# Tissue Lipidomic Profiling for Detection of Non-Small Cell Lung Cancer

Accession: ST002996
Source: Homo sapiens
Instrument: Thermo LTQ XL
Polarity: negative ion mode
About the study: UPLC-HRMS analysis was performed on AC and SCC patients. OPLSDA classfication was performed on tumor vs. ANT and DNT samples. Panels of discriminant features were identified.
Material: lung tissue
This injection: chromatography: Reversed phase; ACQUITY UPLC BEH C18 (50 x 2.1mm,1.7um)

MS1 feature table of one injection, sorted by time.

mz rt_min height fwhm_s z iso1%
195.0497 9.24 2.5e4 8 - -
691.5105 9.26 4.5e4 9 - -
945.5087 9.26 4.1e4 12 - -
871.6549 9.26 3.8e4 21 - -
133.0391 9.26 3.5e4 25 - -
854.6507 9.26 3.3e4 17 - -
458.4201 9.26 3.0e4 8 - -
844.6059 9.28 2.5e5 30 1 53
893.6465 9.28 7.3e4 28 - -
576.4931 9.28 4.2e4 10 - -
1011.1994 9.28 3.6e4 12 - -
906.6192 9.28 3.5e4 7 - -
285.2065 9.28 3.2e4 29 - -
167.0085 9.28 3.2e4 13 - -
136.9977 9.30 1.9e5 82 - -
788.4816 9.30 6.2e4 26 - -
163.0022 9.30 4.3e4 61 - -
898.5791 9.30 4.3e4 23 - -
252.0156 9.30 2.6e4 16 - -
142.0494 9.31 5.3e4 22 - -
187.0248 9.31 4.6e4 61 - -
109.9979 9.31 4.4e4 22 - -
137.0340 9.31 2.9e4 14 - -
884.6277 9.33 2.8e5 23 1 22
594.5453 9.33 1.7e5 23 1 51
197.0091 9.33 4.7e4 31 - -
532.9242 9.33 4.5e4 10 - -
159.0015 9.33 3.9e4 29 - -
163.0136 9.33 3.6e4 7 - -
193.0142 9.33 3.1e4 12 - -
569.5330 9.33 3.0e4 17 - -
209.0093 9.35 4.6e4 26 - -
126.0010 9.35 4.5e4 17 - -
248.9725 9.35 3.8e4 34 - -
117.0177 9.35 3.7e4 54 - -
154.0132 9.35 3.0e4 7 - -
188.0089 9.37 1.1e5 20 - -
135.0184 9.37 5.6e4 29 - -
130.0494 9.37 5.5e4 101 - -
231.0149 9.37 3.8e4 29 - -
150.9900 9.37 3.6e4 41 - -
127.9722 9.37 3.0e4 13 - -
116.9269 9.37 2.9e4 17 - -
770.5601 9.39 5.3e5 24 - -
231.9307 9.39 4.9e5 23 - -
151.9973 9.39 7.8e4 31 - -
734.4980 9.39 4.9e4 50 - -
173.1169 9.39 4.6e4 23 - -
237.0256 9.39 3.8e4 16 - -
338.1967 9.39 3.6e4 44 - -
183.0651 9.39 2.5e4 22 - -
249.9773 9.41 6.6e4 31 - -
851.5635 9.41 5.2e4 28 - -
134.0456 9.41 4.5e4 54 - -
891.6793 9.41 4.2e4 22 - -
229.9362 9.41 3.4e4 8 - -
112.0024 9.41 3.3e4 19 - -
818.5327 9.43 1.2e5 26 - -
170.0094 9.43 4.8e4 102 - -
176.9608 9.43 3.3e4 30 - -
135.0435 9.43 2.5e4 12 - -
367.2634 9.45 9.8e4 39 - -
771.5633 9.45 9.3e4 21 - -
719.5370 9.45 3.6e4 19 - -
967.1953 9.45 3.1e4 22 - -
796.9565 9.47 6.2e4 30 - -
187.6372 9.47 5.6e4 22 - -
739.5456 9.47 4.6e4 35 - -
850.4681 9.47 4.4e4 16 - -
671.4652 9.47 4.2e4 29 - -
227.1278 9.47 3.3e4 13 - -
187.9406 9.49 2.9e5 19 - -
877.5791 9.49 9.1e4 19 - -
843.6258 9.49 6.2e4 52 - -
223.1328 9.49 4.4e4 35 - -
295.2271 9.49 3.6e4 57 - -
180.9721 9.49 3.5e4 22 - -
915.5917 9.51 1.8e5 19 1 48
819.5343 9.51 6.9e4 26 - -
574.4770 9.51 6.2e4 27 - -
750.4534 9.51 5.0e4 20 - -
327.2534 9.51 4.6e4 29 - -
232.9307 9.51 4.2e4 20 - -
139.0133 9.51 4.0e4 42 - -
425.0800 9.51 3.3e4 24 - -
133.9980 9.53 5.1e5 9 - -
730.5378 9.53 4.9e5 26 1 49
265.1473 9.53 8.1e4 219 - -
1142.7328 9.53 5.4e4 15 - -
1168.7461 9.53 5.1e4 14 2 77
599.5434 9.53 4.1e4 12 - -
735.5184 9.53 4.0e4 6 - -
139.0022 9.53 3.1e4 13 - -
127.0385 9.53 3.0e4 7 - -
311.0004 9.53 2.6e4 9 - -
959.5198 9.55 6.9e4 20 2 64
941.6125 9.55 6.6e4 16 1 52
750.4846 9.55 4.3e4 8 - -
850.5552 9.55 4.1e4 6 - -
163.0135 9.55 3.9e4 87 - -
